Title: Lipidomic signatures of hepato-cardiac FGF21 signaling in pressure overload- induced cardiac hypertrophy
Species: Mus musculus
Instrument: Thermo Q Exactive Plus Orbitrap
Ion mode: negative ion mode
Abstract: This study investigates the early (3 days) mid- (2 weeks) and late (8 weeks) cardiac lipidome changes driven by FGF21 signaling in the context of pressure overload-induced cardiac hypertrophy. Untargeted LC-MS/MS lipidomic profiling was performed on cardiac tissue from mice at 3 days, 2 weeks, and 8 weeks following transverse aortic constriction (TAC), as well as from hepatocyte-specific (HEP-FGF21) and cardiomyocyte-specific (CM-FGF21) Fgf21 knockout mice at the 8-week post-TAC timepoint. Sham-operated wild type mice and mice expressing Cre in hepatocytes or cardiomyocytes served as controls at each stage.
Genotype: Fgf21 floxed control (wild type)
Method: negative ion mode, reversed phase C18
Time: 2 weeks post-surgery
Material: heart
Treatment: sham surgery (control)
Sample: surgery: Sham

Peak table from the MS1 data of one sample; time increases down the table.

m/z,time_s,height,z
230.9882,402,9.6e4,-
579.0280,402,8.7e4,-
343.8534,402,8.7e4,-
413.0060,402,7.7e4,-
207.0042,402,7.2e4,-
194.9877,403,8.5e4,-
838.5408,404,2.0e5,1
750.5095,404,1.6e5,1
289.0118,404,7.4e4,-
303.0076,404,7.0e4,-
775.5889,405,3.6e5,1
212.9973,405,1.1e5,-
433.0486,405,7.7e4,-
331.0029,405,6.7e4,-
174.9549,406,3.6e5,-
659.5143,406,1.6e5,1
229.0089,406,1.0e5,-
397.0116,406,6.8e4,-
298.9963,406,6.7e4,-
449.0237,406,6.7e4,-
212.9101,406,1.5e5,-
437.0234,406,1.0e5,-
814.5408,406,6.8e4,-
430.9964,406,6.7e4,-
284.9972,407,6.9e4,-
264.9910,407,7.6e4,-
653.0445,407,7.1e4,-
559.0413,407,7.0e4,-
277.0107,407,6.6e4,-
822.5308,408,9.6e4,1
187.1060,408,6.7e4,-
161.9124,408,6.7e4,-
164.9957,408,6.7e4,-
467.0143,408,6.7e4,-
554.4794,409,2.1e5,1
325.1848,409,1.4e5,-
198.8635,409,9.8e4,-
856.5118,409,7.1e4,-
190.9927,409,6.7e4,-
201.8581,410,2.2e5,-
844.5510,410,1.7e5,1
890.4657,410,8.7e4,-
259.9010,410,7.8e4,-
517.0315,410,7.2e4,-
377.0248,410,7.0e4,-
258.9008,411,3.0e5,-
810.5671,411,2.4e5,1
779.5550,411,1.8e5,-
200.1184,411,1.1e5,-
487.0206,411,1.0e5,-
760.5224,411,9.2e4,-
925.4749,411,7.8e4,-
870.4392,411,6.7e4,-
473.2829,411,9.8e4,-
389.0063,411,7.8e4,-
539.0349,411,7.1e4,-
429.0180,411,6.9e4,-
255.0261,411,6.8e4,-
675.0470,411,6.7e4,-
220.8868,412,1.4e5,-
202.9929,412,1.2e5,-
832.4238,412,9.6e4,-
206.9878,412,8.5e4,-
597.0185,413,6.7e4,-
361.0119,413,6.6e4,-
790.7020,413,1.3e5,-
791.7077,413,1.1e5,-
315.0078,413,8.1e4,-
535.0230,413,7.1e4,-
629.0617,413,6.6e4,-
565.0320,413,6.6e4,-
230.9882,414,9.9e4,-
789.6962,414,8.7e4,-
235.0031,415,1.1e5,-
339.2004,415,9.0e4,-
831.4997,415,6.8e4,-
587.0156,415,6.5e4,-
912.4408,415,3.2e5,1
910.4393,415,2.6e5,-
860.5456,415,1.0e5,-
381.0199,415,1.0e5,-
543.0285,415,9.5e4,-
187.9408,415,9.1e4,-
300.9919,415,8.8e4,-
317.0069,415,8.0e4,-
363.0295,415,7.9e4,-
880.4452,415,7.8e4,-
537.0390,415,7.4e4,-
641.0450,415,6.7e4,-
861.4428,416,1.4e5,-
976.4921,416,1.2e5,-
417.0007,416,7.2e4,-
249.0190,416,7.2e4,-
781.5217,417,2.4e5,-
830.4968,417,1.6e5,-
759.5188,417,1.5e5,-
974.4916,417,1.3e5,-
940.5381,417,1.1e5,1
629.0252,417,9.7e4,-
507.0286,417,8.9e4,-
299.0163,417,8.9e4,-
234.9832,417,8.9e4,-
477.0380,417,1.0e5,-
267.0092,417,1.0e5,-
245.0040,417,8.4e4,-
281.0056,417,8.4e4,-
216.9923,417,7.7e4,-
613.0306,417,7.3e4,-
485.0245,417,7.0e4,-
761.8241,417,6.6e4,-
709.0323,417,6.4e4,-
902.5919,418,3.9e5,1
767.5433,418,2.0e5,-
796.5290,418,1.2e5,-
503.0160,418,8.0e4,-
603.0478,418,7.2e4,-
168.9905,418,7.0e4,-
285.0004,418,1.3e5,-
816.5334,418,1.3e5,-
527.0350,418,9.2e4,-
399.0104,418,8.1e4,-
685.0511,418,7.2e4,-
860.4398,419,3.9e5,-
557.0248,419,1.2e5,-
975.4905,420,1.8e5,-
233.1543,420,1.2e5,-
763.1986,420,1.0e5,-
761.8164,420,9.1e4,-
160.8914,420,8.4e4,-
187.0965,420,8.2e4,-
182.9863,420,7.4e4,-
585.0383,420,7.4e4,-
643.0227,420,7.1e4,-
766.5396,421,3.5e5,-
367.0040,421,1.1e5,-
543.0466,421,8.5e4,-
363.0095,421,8.2e4,-
653.0446,421,7.6e4,-
368.9999,421,1.1e5,-
862.5534,421,1.0e5,-
1494.0542,421,9.1e4,-
185.0056,421,6.5e4,-
921.4607,423,1.2e5,-
579.0279,423,9.1e4,-
726.5094,423,8.6e4,-
397.0310,423,7.0e4,-
539.0349,423,6.7e4,-
581.0441,423,6.6e4,-
231.9312,423,1.7e5,-
463.0227,423,1.2e5,-
413.0259,423,1.2e5,-
268.9856,423,1.2e5,-
779.5546,423,9.8e4,-
549.0384,423,6.8e4,-
281.0055,423,6.8e4,-
519.0272,424,1.2e5,-
445.0326,424,1.2e5,-
289.0117,424,9.7e4,-
569.0242,424,8.5e4,-
525.0192,424,8.3e4,-
605.0258,424,7.9e4,-
305.0032,424,7.6e4,-
529.0310,425,1.1e5,-
849.5482,425,1.1e5,-
495.0287,425,1.0e5,-
657.0566,425,9.2e4,-
216.9923,425,8.3e4,-
195.0065,425,7.8e4,-
675.0474,425,7.4e4,-
820.4238,426,2.1e5,1
807.5380,426,1.6e5,-
846.4390,426,1.4e5,-
513.0192,426,1.3e5,-
333.0185,426,1.2e5,-
356.9997,426,9.9e4,-
201.8582,426,9.2e4,-
613.0506,426,8.1e4,-
599.0352,426,7.5e4,-
806.5350,427,1.8e5,-
792.5549,427,1.2e5,-
609.0386,427,8.7e4,-
485.0249,427,8.6e4,-
234.9833,427,6.6e4,-
694.4726,428,1.8e5,1
212.9101,428,1.0e5,-
787.5702,428,9.8e4,-
245.0039,428,9.1e4,-
966.5537,428,7.4e4,-
555.0289,428,6.7e4,-
758.5137,428,2.4e5,-
481.0131,428,7.4e4,-
209.0034,428,6.8e4,-
351.0093,429,1.2e5,-
786.5667,429,1.0e5,-
300.9919,429,9.0e4,-
483.0088,429,8.3e4,-
549.0188,429,7.2e4,-
179.0114,429,7.2e4,-
858.5408,430,1.3e5,-
601.0311,430,9.7e4,-
